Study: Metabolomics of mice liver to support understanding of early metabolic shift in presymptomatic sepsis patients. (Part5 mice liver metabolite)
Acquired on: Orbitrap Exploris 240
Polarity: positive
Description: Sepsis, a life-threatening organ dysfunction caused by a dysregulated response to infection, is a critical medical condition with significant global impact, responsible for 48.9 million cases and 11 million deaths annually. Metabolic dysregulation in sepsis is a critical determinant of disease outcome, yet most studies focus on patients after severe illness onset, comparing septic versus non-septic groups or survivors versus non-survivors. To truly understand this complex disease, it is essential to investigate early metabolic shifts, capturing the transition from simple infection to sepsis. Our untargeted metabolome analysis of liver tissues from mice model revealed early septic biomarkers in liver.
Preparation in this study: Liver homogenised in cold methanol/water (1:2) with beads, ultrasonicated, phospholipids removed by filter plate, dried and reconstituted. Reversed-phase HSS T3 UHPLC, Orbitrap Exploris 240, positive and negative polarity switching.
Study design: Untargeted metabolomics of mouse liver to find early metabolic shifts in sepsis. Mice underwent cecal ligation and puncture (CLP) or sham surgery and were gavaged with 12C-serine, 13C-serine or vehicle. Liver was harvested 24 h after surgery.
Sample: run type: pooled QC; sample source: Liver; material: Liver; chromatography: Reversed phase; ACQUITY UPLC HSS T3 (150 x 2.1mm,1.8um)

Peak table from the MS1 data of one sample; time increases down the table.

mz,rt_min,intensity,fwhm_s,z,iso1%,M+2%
415.748,6.18,7.9e5,3,2,43,-
531.560,6.18,7.2e5,3,-,-,-
531.309,6.18,6.2e5,3,2,96,-
324.155,6.18,4.5e5,3,-,-,-
312.153,6.18,4.2e5,3,-,-,-
592.017,6.18,3.5e5,3,3,101,-
645.365,6.18,3.5e5,3,2,47,-
290.171,6.18,3.3e5,6,-,-,-
418.710,6.18,2.8e5,3,-,-,-
712.395,6.18,2.6e5,4,-,-,-
588.371,6.18,2.6e5,3,-,-,-
445.246,6.18,2.2e5,3,-,-,-
712.645,6.18,2.1e5,3,-,-,-
532.061,6.18,2.1e5,3,-,-,-
201.123,6.18,1.9e5,3,-,-,-
642.697,6.18,1.2e5,4,-,-,-
117.055,6.19,1.2e6,4,-,-,-
166.086,6.19,1.2e6,3,-,-,-
259.105,6.19,7.6e5,5,-,-,-
192.069,6.19,7.0e5,3,-,-,-
144.065,6.19,5.9e5,3,-,-,-
434.256,6.19,3.9e5,3,-,-,-
214.051,6.19,3.8e5,3,-,-,-
209.138,6.19,3.2e5,3,-,-,-
185.128,6.19,2.9e5,3,-,-,-
174.058,6.19,2.9e5,3,-,-,-
551.795,6.19,2.8e5,3,-,-,-
635.692,6.19,2.5e5,3,3,121,-
329.224,6.19,2.3e5,3,-,-,-
649.348,6.19,2.2e5,6,-,-,-
345.213,6.19,2.1e5,5,-,-,-
454.264,6.19,2.1e5,3,-,-,-
763.446,6.19,1.7e5,3,-,-,-
150.058,6.19,1.7e5,7,-,-,-
594.846,6.20,1.2e6,3,2,62,-
274.176,6.20,6.3e5,3,-,-,-
410.719,6.20,4.3e5,3,2,65,-
296.158,6.20,4.3e5,3,-,-,-
523.324,6.20,3.4e5,3,-,-,-
473.761,6.20,3.4e5,3,-,-,-
779.135,6.20,3.4e5,2,-,-,-
605.837,6.20,2.7e5,3,-,-,-
282.142,6.20,1.9e5,5,-,-,-
692.917,6.20,1.9e5,3,-,-,-
579.799,6.20,1.4e5,3,2,60,-
374.872,6.20,1.4e5,3,-,-,-
373.244,6.20,1.3e5,5,-,-,-
371.716,6.21,1.2e6,3,2,41,-
265.122,6.21,4.7e5,2,-,-,-
569.312,6.21,3.9e5,3,2,66,-
593.344,6.21,3.4e5,3,3,103,-
797.450,6.21,2.4e5,3,-,-,-
243.134,6.21,2.1e5,3,-,-,-
669.709,6.21,2.1e5,3,-,-,-
357.213,6.21,2.1e5,10,-,-,-
168.099,6.21,2.0e5,3,-,-,-
638.162,6.21,1.9e5,3,-,-,-
463.224,6.21,1.7e5,3,-,-,-
171.114,6.21,1.3e5,3,-,-,-
502.305,6.21,1.2e5,3,-,-,-
535.064,6.22,8.9e5,3,-,-,-
599.390,6.22,8.9e5,3,1,32,-
616.856,6.22,7.9e5,3,2,54,-
712.748,6.22,6.2e5,3,3,93,-
300.700,6.22,6.2e5,3,2,58,-
472.324,6.22,5.6e5,3,-,-,-
289.116,6.22,5.3e5,5,1,13,-
408.740,6.22,3.6e5,3,-,-,-
478.264,6.22,3.6e5,3,-,-,-
233.149,6.22,3.6e5,3,-,-,-
113.060,6.22,3.5e5,156,-,-,-
549.986,6.22,3.3e5,3,3,86,-
316.176,6.22,3.0e5,3,-,-,-
587.822,6.22,3.0e5,4,2,104,-
783.761,6.22,2.6e5,4,-,-,-
374.238,6.22,2.3e5,3,-,-,-
390.187,6.22,1.6e5,3,-,-,-
391.237,6.22,1.4e5,3,-,-,-
534.813,6.23,7.0e5,3,2,79,-
647.397,6.23,5.5e5,3,3,125,-
415.261,6.23,5.0e5,3,2,55,-
588.073,6.23,3.7e5,3,-,-,-
520.784,6.23,3.1e5,3,-,-,-
635.367,6.23,2.2e5,3,-,-,-
764.391,6.23,2.1e5,4,2,59,-
335.219,6.23,1.9e5,3,-,-,-
535.566,6.23,1.7e5,3,-,-,-
196.097,6.23,1.7e5,3,-,-,-
585.815,6.23,1.5e5,3,-,-,-
764.639,6.23,1.5e5,3,-,-,-
475.241,6.23,1.4e5,3,-,-,-
658.176,6.24,1.4e6,3,-,-,-
657.775,6.24,1.0e6,3,-,-,-
822.468,6.24,8.7e5,3,-,-,-
658.377,6.24,8.4e5,3,-,-,-
529.651,6.24,8.2e5,3,3,92,-
324.155,6.24,6.8e5,3,-,-,-
346.137,6.24,6.2e5,5,-,-,-
380.229,6.24,5.6e5,3,2,36,-
548.481,6.24,5.4e5,3,3,69,-
